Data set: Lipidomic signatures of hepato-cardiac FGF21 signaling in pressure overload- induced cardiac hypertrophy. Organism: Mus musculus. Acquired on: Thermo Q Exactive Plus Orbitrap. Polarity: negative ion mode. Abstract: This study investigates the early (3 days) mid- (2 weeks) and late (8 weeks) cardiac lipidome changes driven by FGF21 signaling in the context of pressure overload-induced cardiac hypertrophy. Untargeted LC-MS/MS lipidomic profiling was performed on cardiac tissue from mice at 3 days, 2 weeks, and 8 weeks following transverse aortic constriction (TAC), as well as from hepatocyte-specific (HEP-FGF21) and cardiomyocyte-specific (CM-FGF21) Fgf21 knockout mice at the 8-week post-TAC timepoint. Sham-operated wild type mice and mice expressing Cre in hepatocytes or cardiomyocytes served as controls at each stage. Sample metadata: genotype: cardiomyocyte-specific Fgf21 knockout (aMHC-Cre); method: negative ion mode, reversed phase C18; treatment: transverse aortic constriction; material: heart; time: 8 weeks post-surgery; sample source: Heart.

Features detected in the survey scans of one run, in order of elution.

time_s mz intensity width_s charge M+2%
1062 224.998 6.7e4 197 - -
1062 182.986 6.7e4 64 - -
1063 843.594 9.4e4 88 - -
1063 661.032 5.8e4 9 - -
1064 230.988 6.5e4 14 - -
1065 218.877 7.6e4 4 - -
1065 336.993 6.4e4 33 - -
1065 199.850 1.2e5 9 - -
1065 453.018 7.1e4 119 - -
1066 212.997 7.5e4 27 - -
1066 643.041 6.6e4 107 - -
1067 218.877 8.8e4 8 - -
1067 599.035 6.9e4 48 - -
1067 621.038 6.0e4 48 - -
1068 158.892 2.3e5 8 - -
1070 385.031 5.9e4 86 - -
1071 199.850 9.3e4 6 - -
1072 255.026 5.9e4 55 - -
1073 435.028 6.7e4 94 - -
1074 230.988 6.4e4 5 - -
1075 158.892 1.8e5 3 - -
1075 297.244 6.3e4 20 - -
1076 301.012 6.3e4 51 - -
1077 224.995 8.2e4 200 - -
1078 218.877 7.3e4 33 - -
1078 240.990 5.9e4 10 - -
1079 199.850 8.1e4 5 - -
1079 839.620 7.0e4 130 - -
1080 158.892 1.9e5 11 - -
1080 483.009 6.2e4 181 - -
1081 549.038 5.8e4 51 - -
1082 373.011 1.2e5 324 - -
1082 199.850 9.1e4 3 - -
1082 242.176 7.3e4 195 - -
1083 214.993 9.8e4 132 - -
1084 746.614 1.5e5 7 - -
1084 567.029 7.2e4 18 - -
1084 268.986 6.6e4 138 - -
1084 659.036 6.1e4 70 - -
1085 230.988 6.9e4 3 - -
1086 176.858 2.9e5 55 - -
1086 199.850 9.0e4 9 - -
1086 206.988 6.1e4 75 - -
1087 641.045 7.3e4 206 - -
1089 245.004 6.8e4 28 - -
1090 417.017 6.5e4 180 - -
1090 230.988 6.3e4 6 - -
1091 252.991 6.0e4 27 - -
1092 212.997 6.6e4 6 - -
1093 533.043 7.0e4 155 - -
1093 591.028 5.9e4 44 - -
1094 158.892 1.9e5 10 - -
1094 547.058 6.6e4 46 - -
1094 193.815 6.5e4 66 - -
1095 351.009 1.0e5 190 - -
1095 230.988 8.3e4 7 - -
1095 425.110 8.2e4 62 - -
1096 396.147 1.7e5 99 - -
1096 347.014 6.4e4 8 - -
1097 629.062 6.6e4 16 - -
1097 204.989 1.0e5 199 - -
1097 199.850 7.4e4 31 - -
1097 341.207 6.4e4 25 - -
1097 295.001 6.2e4 18 - -
1097 647.053 6.0e4 18 - -
1097 657.057 5.9e4 19 - -
1098 579.028 7.9e4 278 - -
1098 399.010 7.8e4 130 - -
1098 169.007 7.2e4 151 - -
1099 183.009 6.3e4 4 - -
1100 158.892 2.0e5 3 - -
1100 411.166 6.0e4 43 - -
1102 599.035 6.3e4 28 - -
1102 183.009 6.1e4 3 - -
1102 623.054 6.4e4 179 - -
1102 739.060 5.8e4 8 - -
1103 367.004 7.3e4 118 - -
1103 397.031 7.1e4 65 - -
1103 274.996 6.3e4 121 - -
1104 543.047 7.6e4 367 - -
1104 505.012 6.4e4 41 - -
1105 382.131 1.1e5 69 - -
1105 230.988 6.2e4 3 - -
1107 410.163 2.4e5 102 - -
1107 515.052 5.9e4 34 - -
1107 212.997 7.5e4 27 - -
1107 583.040 6.4e4 64 - -
1107 279.007 6.2e4 171 - -
1107 607.060 5.9e4 23 - -
1108 424.178 1.1e5 80 - -
1108 437.023 8.2e4 53 - -
1108 844.597 6.1e4 120 - -
1109 451.003 5.8e4 26 - -
1109 170.986 1.2e5 359 - -
1111 313.176 8.9e4 26 - -
1111 319.003 7.3e4 90 - -
1111 461.044 6.5e4 42 - -
1111 523.060 6.4e4 4 - -
1111 269.002 6.1e4 40 - -
1111 183.008 5.9e4 4 - -
